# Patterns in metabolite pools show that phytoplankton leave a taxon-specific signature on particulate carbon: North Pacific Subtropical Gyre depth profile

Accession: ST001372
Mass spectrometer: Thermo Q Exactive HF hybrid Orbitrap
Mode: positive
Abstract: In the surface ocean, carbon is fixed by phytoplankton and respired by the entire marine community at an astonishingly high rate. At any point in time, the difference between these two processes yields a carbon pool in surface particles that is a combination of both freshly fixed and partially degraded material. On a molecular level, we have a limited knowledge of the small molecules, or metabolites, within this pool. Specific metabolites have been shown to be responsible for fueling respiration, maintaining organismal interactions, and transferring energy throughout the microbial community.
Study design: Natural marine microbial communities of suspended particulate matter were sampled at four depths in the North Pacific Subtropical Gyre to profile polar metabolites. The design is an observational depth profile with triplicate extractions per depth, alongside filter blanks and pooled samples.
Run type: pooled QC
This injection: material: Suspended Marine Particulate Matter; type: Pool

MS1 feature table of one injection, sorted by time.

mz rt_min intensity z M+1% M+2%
196.108 0.85 5.8e4 - - -
183.124 0.85 4.9e4 - - -
185.024 0.85 4.0e4 - - -
256.030 0.85 3.8e4 - - -
111.969 0.85 3.7e4 - - -
171.044 0.85 3.4e4 - - -
107.061 0.85 3.2e4 - - -
140.082 0.85 3.4e5 - - -
142.098 0.85 2.4e5 - - -
142.939 0.85 2.3e5 - - -
129.066 0.85 2.3e5 - - -
124.044 0.85 2.3e5 - - -
94.066 0.85 1.5e5 - - -
110.020 0.85 1.4e5 - - -
186.113 0.85 1.1e5 - - -
115.051 0.85 1.0e5 - - -
167.129 0.85 8.4e4 - - -
133.983 0.85 6.9e4 - - -
165.114 0.85 6.4e4 - - -
169.145 0.85 5.7e4 - - -
111.040 0.85 4.6e4 - - -
258.981 0.85 4.6e4 - - -
154.036 0.85 4.3e4 - - -
346.889 0.85 4.3e4 - - -
218.975 0.85 4.2e4 - - -
130.061 0.85 4.0e4 - - -
232.908 0.85 3.3e4 - - -
347.145 0.86 3.5e5 1 16 -
103.087 0.86 3.3e5 - - -
119.082 0.86 2.3e5 - - -
170.093 0.86 8.6e4 - - -
229.958 0.86 8.2e4 - - -
194.118 0.86 7.9e4 - - -
180.575 0.86 5.8e4 - - -
194.041 0.86 5.6e4 - - -
144.077 0.86 4.4e4 - - -
284.850 0.86 4.1e4 - - -
369.127 0.86 4.0e4 - - -
290.867 0.86 3.9e4 - - -
181.109 0.86 3.3e4 - - -
137.082 0.86 1.1e5 - - -
168.088 0.88 7.7e4 - - -
413.015 0.88 5.0e4 - - -
118.972 0.88 4.4e4 - - -
181.122 0.88 3.0e4 - - -
369.051 0.88 2.8e5 - - -
391.033 0.88 1.3e5 - - -
364.066 0.88 8.1e4 - - -
148.028 0.88 4.6e4 - - -
185.154 0.88 4.3e4 - - -
211.003 0.88 4.3e4 - - -
147.031 0.88 4.2e4 - - -
213.284 0.88 4.1e4 - - -
386.048 0.88 3.8e4 - - -
270.929 0.88 3.5e4 - - -
151.112 0.88 3.0e4 - - -
121.102 0.88 2.8e4 - - -
123.081 0.88 2.5e4 - - -
105.004 0.89 2.0e5 - - -
107.071 0.89 1.2e5 - - -
159.011 0.89 9.1e4 - - -
144.605 0.89 8.5e4 - - -
230.085 0.89 7.7e4 - - -
120.981 0.89 7.5e4 - - -
168.102 0.89 6.8e4 - - -
115.076 0.89 5.4e4 - - -
161.096 0.89 5.3e4 - - -
127.112 0.89 5.2e4 - - -
207.069 0.89 5.0e4 - - -
214.900 0.89 4.1e4 - - -
283.263 0.89 3.5e4 - - -
143.070 0.89 3.4e4 - - -
113.097 0.89 3.1e4 - - -
213.185 0.89 3.1e4 - - -
135.081 0.89 2.7e4 - - -
276.898 0.89 2.6e4 - - -
137.096 0.89 2.5e4 - - -
212.074 0.89 2.9e5 - - -
219.048 0.89 2.3e5 1 15 -
182.136 0.89 2.2e5 - - -
156.949 0.89 1.6e5 - - -
195.025 0.89 1.6e5 - - -
223.064 0.89 1.5e5 - - -
150.078 0.89 1.4e5 - - -
109.102 0.89 9.7e4 - - -
199.170 0.89 9.7e4 - - -
97.065 0.89 7.8e4 - - -
111.117 0.89 6.3e4 - - -
125.096 0.89 6.1e4 - - -
172.009 0.89 5.9e4 - - -
134.967 0.89 4.7e4 - - -
107.086 0.89 4.1e4 - - -
169.123 0.89 3.7e4 - - -
129.091 0.89 3.5e4 - - -
241.217 0.89 3.2e4 - - -
252.046 0.89 3.1e4 - - -
135.117 0.89 3.0e4 - - -
268.913 0.89 3.0e4 - - -
195.138 0.89 2.9e4 - - -
445.120 0.89 2.7e4 - - -
145.050 0.89 2.7e4 - - -
93.070 0.89 2.5e4 - - -
190.144 0.90 3.6e5 - - -
189.074 0.90 2.0e5 - - -
154.077 0.90 1.9e5 - - -
371.102 0.90 1.8e5 - - -
268.079 0.90 1.5e5 - - -
101.060 0.90 8.3e4 - - -
269.161 0.90 7.0e4 - - -
248.051 0.90 6.9e4 - - -
251.653 0.90 6.0e4 - - -
123.117 0.90 4.5e4 - - -
125.060 0.90 3.9e4 - - -
119.086 0.90 3.6e4 - - -
149.060 0.90 3.0e4 - - -
332.076 0.90 3.5e5 - - -
172.133 0.90 2.6e5 - - -
133.099 0.90 2.1e5 - - -
370.053 0.90 1.8e5 - - -
244.130 0.90 1.6e5 - - -
182.118 0.90 1.4e5 - - -
208.635 0.90 1.0e5 - - -
282.120 0.90 8.7e4 - - -
212.129 0.90 8.3e4 - - -
271.129 0.90 7.8e4 - - -
245.155 0.90 7.1e4 - - -
426.130 0.90 6.9e4 - - -
230.150 0.90 5.7e4 - - -
300.075 0.90 4.9e4 - - -
216.645 0.90 4.6e4 - - -
201.627 0.90 4.3e4 - - -
126.055 0.90 3.6e4 - - -
144.138 0.90 3.3e4 - - -
194.632 0.90 3.2e4 - - -
252.151 0.90 2.9e4 - - -
242.150 0.91 3.4e5 - - -
110.061 0.91 3.4e5 - - -
204.079 0.91 3.2e5 - - -
182.068 0.91 3.1e5 - - -
183.077 0.91 2.8e5 - - -
130.050 0.91 2.7e5 - - -
329.135 0.91 2.2e5 - - -
259.129 0.91 2.0e5 - - -
345.046 0.91 1.8e5 - - -
184.133 0.91 1.5e5 - - -
260.197 0.91 1.4e5 - - -
126.067 0.91 1.2e5 - - -
259.166 0.91 1.2e5 - - -
222.656 0.91 1.1e5 - - -
206.076 0.91 1.0e5 - - -
180.124 0.91 9.4e4 - - -
218.139 0.91 7.5e4 - - -
209.127 0.91 5.9e4 - - -
188.121 0.91 5.6e4 - - -
187.059 0.91 5.4e4 - - -
97.029 0.91 3.9e4 - - -
276.156 0.91 3.5e4 - - -
150.027 0.91 3.2e4 - - -
109.065 0.91 2.9e4 - - -
258.145 0.92 3.4e5 - - -
180.136 0.92 1.6e5 - - -
221.084 0.92 1.2e5 - - -
137.059 0.92 1.0e5 - - -
127.033 0.92 7.8e4 - - -
261.145 0.92 5.7e4 - - -
280.674 0.92 4.7e4 - - -
230.139 0.92 3.9e4 - - -
97.040 0.92 3.0e4 - - -
195.129 0.92 5.8e4 - - -
147.595 0.92 5.2e4 - - -
116.053 0.92 4.7e4 - - -
288.203 0.93 3.5e5 1 12 -
153.041 0.93 3.4e5 - - -
220.032 0.93 2.7e5 - - -
190.013 0.93 2.2e5 - - -
189.005 0.93 1.6e5 - - -
186.055 0.93 1.3e5 - - -
204.066 0.93 1.2e5 - - -
154.072 0.93 1.1e5 - - -
278.037 0.93 1.1e5 - - -
227.082 0.93 1.0e5 - - -
202.033 0.93 8.7e4 - - -
200.121 0.93 8.5e4 - - -
191.034 0.93 7.8e4 - - -
267.962 0.93 7.3e4 - - -
198.062 0.93 6.8e4 - - -
238.042 0.93 6.6e4 - - -
182.030 0.93 6.2e4 - - -
239.967 0.93 4.0e4 - - -
143.030 0.93 3.0e4 - - -
151.097 0.93 3.2e5 - - -
260.161 0.93 1.9e5 - - -
135.030 0.93 1.8e5 - - -
196.155 0.93 1.7e5 - - -
236.009 0.93 1.1e5 - - -
113.035 0.93 1.0e5 - - -
261.058 0.93 9.3e4 - - -
189.053 0.93 8.1e4 - - -
110.035 0.93 7.9e4 - - -
232.061 0.93 6.7e4 - - -
313.052 0.93 6.3e4 - - -
151.049 0.93 6.1e4 - - -
184.980 0.93 5.9e4 - - -
237.637 0.93 4.4e4 - - -
96.922 0.93 4.1e4 - - -
241.155 0.93 4.1e4 - - -
202.997 0.94 1.4e5 - - -
224.078 0.94 1.0e5 - - -
189.124 0.94 7.8e4 - - -
180.574 0.94 6.1e4 - - -
183.945 0.94 4.9e4 - - -
183.034 0.94 4.4e4 - - -
198.965 0.94 4.2e4 - - -
186.149 0.94 4.1e4 - - -
104.908 0.94 3.2e4 - - -
254.987 0.94 1.8e5 1 24 -
252.163 0.94 8.3e4 - - -
208.100 0.94 7.9e4 - - -
310.176 0.94 6.8e4 - - -
198.149 0.94 4.7e4 - - -
316.978 0.94 4.5e4 - - -
159.936 0.94 4.0e4 - - -
245.936 0.94 3.2e4 - - -
179.981 0.94 2.7e4 - - -
199.058 0.95 8.6e4 - - -
175.913 0.95 3.0e4 - - -
167.968 0.95 2.9e4 - - -
438.160 0.96 1.9e5 - - -
240.109 0.96 1.4e5 - - -
256.176 0.96 8.8e4 - - -
175.097 0.96 8.5e4 - - -
238.165 0.96 4.9e4 - - -
372.739 0.96 3.6e4 - - -
200.877 0.96 3.5e4 - - -
245.959 0.96 3.5e4 - - -
242.858 0.96 3.4e4 - - -
193.131 0.96 3.3e4 - - -
340.794 0.96 3.3e4 - - -
374.736 0.96 3.1e4 - - -
95.045 0.96 3.0e4 - - -
194.879 0.96 2.9e4 - - -
134.967 0.96 2.7e4 - - -
238.094 0.96 3.1e5 - - -
414.163 0.96 3.1e5 1 26 -
450.139 0.96 2.4e5 - - -
436.145 0.96 1.6e5 - - -
448.168 0.96 8.8e4 - - -
452.136 0.96 7.2e4 - - -
317.182 0.96 4.7e4 - - -
226.891 0.96 4.2e4 - - -
248.953 0.96 3.8e4 - - -
192.846 0.96 3.7e4 - - -
494.089 0.96 3.7e4 - - -
496.087 0.96 3.5e4 - - -
166.916 0.96 3.5e4 - - -
239.917 0.96 3.3e4 - - -
346.889 0.96 3.3e4 - - -
300.817 0.96 3.2e4 - - -
308.763 0.96 3.1e4 - - -
249.946 0.96 3.1e4 - - -
231.084 0.97 2.2e5 - - -
228.080 0.97 7.6e4 - - -
262.933 0.97 4.7e4 - - -
118.069 0.97 4.5e4 - - -
159.560 0.97 4.2e4 - - -
173.916 0.97 4.2e4 - - -
244.855 0.97 4.1e4 - - -
297.933 0.97 3.6e4 - - -
177.946 0.97 3.5e4 - - -
217.894 0.97 3.4e4 - - -
338.797 0.97 2.9e4 - - -
275.853 0.97 2.6e4 - - -
284.850 0.97 2.6e4 - - -
94.046 0.97 1.1e5 - - -
236.149 0.97 6.8e4 - - -
190.848 0.97 4.1e4 - - -
129.988 0.97 3.7e4 - - -
312.783 0.97 3.7e4 - - -
348.747 0.97 3.3e4 - - -
317.135 0.98 3.6e5 - - -
184.030 0.98 1.5e5 - - -
219.134 0.98 7.6e4 - - -
121.065 0.98 5.2e4 - - -
175.949 0.98 3.4e4 - - -
119.050 0.98 3.1e5 - - -
147.044 0.98 2.2e5 - - -
91.055 0.98 2.2e5 - - -
247.129 0.98 1.6e5 - - -
226.045 0.98 1.3e5 - - -
250.056 0.98 8.6e4 - - -
180.575 0.98 5.9e4 - - -
160.982 0.98 5.8e4 - - -
177.051 0.98 5.7e4 - - -
198.063 0.98 5.3e4 - - -
166.046 0.98 4.1e4 - - -
215.897 0.98 3.2e4 - - -
152.017 0.98 2.5e4 - - -
194.140 0.99 1.1e5 - - -
196.046 0.99 1.0e5 - - -
107.050 0.99 3.0e4 - - -
134.064 0.99 2.7e4 - - -
161.598 1.00 8.2e4 - - -
185.165 1.00 5.0e4 - - -
156.139 1.00 4.1e4 - - -
313.911 1.00 2.5e4 - - -
200.963 1.00 4.1e4 - - -
338.183 1.01 7.2e4 - - -
185.041 1.01 4.5e4 - - -
331.198 1.01 2.5e4 - - -
169.085 1.01 7.9e4 - - -
379.148 1.01 4.4e4 - - -
264.048 1.01 4.1e4 - - -
120.056 1.01 3.0e4 - - -
199.058 1.01 2.7e4 - - -
347.193 1.01 2.7e4 - - -
285.145 1.02 2.3e5 2 29 -
380.696 1.02 4.0e4 - - -
337.162 1.02 3.7e4 - - -
175.079 1.02 1.0e5 - - -
93.045 1.02 7.4e4 - - -
183.598 1.02 6.0e4 - - -
218.975 1.02 4.7e4 - - -
182.590 1.02 4.6e4 - - -
282.095 1.03 5.5e4 - - -
178.059 1.03 2.8e4 - - -
143.030 1.03 2.8e4 - - -
105.004 1.04 2.6e5 - - -
158.118 1.04 2.2e5 - - -
160.108 1.04 2.1e5 - - -
100.113 1.04 1.9e5 - - -
113.024 1.04 1.7e5 - - -
123.056 1.04 1.6e5 - - -
111.045 1.04 1.3e5 - - -
226.053 1.04 1.1e5 - - -
141.047 1.04 9.9e4 - - -
126.055 1.04 4.8e4 - - -
111.081 1.04 4.6e4 - - -
172.170 1.04 4.3e4 - - -
181.122 1.04 4.1e4 - - -
227.103 1.04 3.2e4 - - -
123.081 1.04 3.1e4 - - -
155.070 1.04 2.7e4 - - -
227.201 1.04 2.7e4 - - -
222.116 1.04 1.7e5 - - -
187.144 1.04 1.5e5 - - -
269.088 1.04 1.4e5 - - -
206.121 1.04 1.0e5 - - -
147.048 1.04 4.0e4 - - -
169.066 1.04 3.2e4 - - -
161.092 1.04 2.8e4 - - -
186.113 1.04 2.4e4 - - -
269.102 1.05 1.1e5 - - -
290.086 1.05 9.7e4 - - -
244.024 1.05 4.0e4 - - -
194.041 1.05 7.1e4 - - -
118.069 1.05 3.9e4 - - -
120.033 1.05 2.5e4 - - -
153.041 1.06 2.7e5 - - -
142.052 1.06 1.2e5 - - -
124.076 1.06 9.7e4 - - -
180.575 1.06 5.7e4 - - -
416.178 1.06 5.3e4 - - -
126.042 1.06 5.1e4 - - -
254.160 1.06 4.9e4 - - -
134.967 1.06 3.3e4 - - -
157.086 1.06 3.1e4 - - -
101.108 1.06 2.9e4 - - -
201.131 1.06 1.2e5 - - -
209.102 1.06 6.8e4 - - -
90.526 1.06 6.7e4 - - -
279.075 1.06 5.7e4 - - -
199.058 1.06 4.5e4 - - -
154.036 1.06 3.7e4 - - -
249.095 1.07 3.3e5 - - -
177.112 1.07 2.4e5 - - -
109.050 1.07 2.1e5 - - -
201.073 1.07 1.7e5 - - -
301.140 1.07 1.5e5 - - -
126.044 1.07 1.4e5 - - -
151.097 1.07 1.3e5 - - -
256.116 1.07 1.2e5 - - -
216.282 1.07 1.1e5 - - -
212.150 1.07 1.1e5 - - -
217.932 1.07 1.1e5 - - -
137.552 1.07 1.1e5 - - -
118.055 1.07 1.0e5 - - -
263.098 1.07 7.4e4 - - -
131.930 1.07 7.0e4 - - -
235.077 1.07 6.6e4 - - -
180.062 1.07 5.1e4 - - -
235.170 1.07 5.0e4 - - -
208.040 1.07 4.8e4 - - -
171.063 1.07 4.8e4 - - -
233.154 1.07 4.3e4 - - -
288.106 1.07 3.8e4 - - -
125.045 1.07 3.8e4 - - -
155.994 1.07 3.3e4 - - -
243.134 1.07 2.9e4 - - -
141.102 1.07 2.9e4 - - -
104.908 1.07 2.7e4 - - -
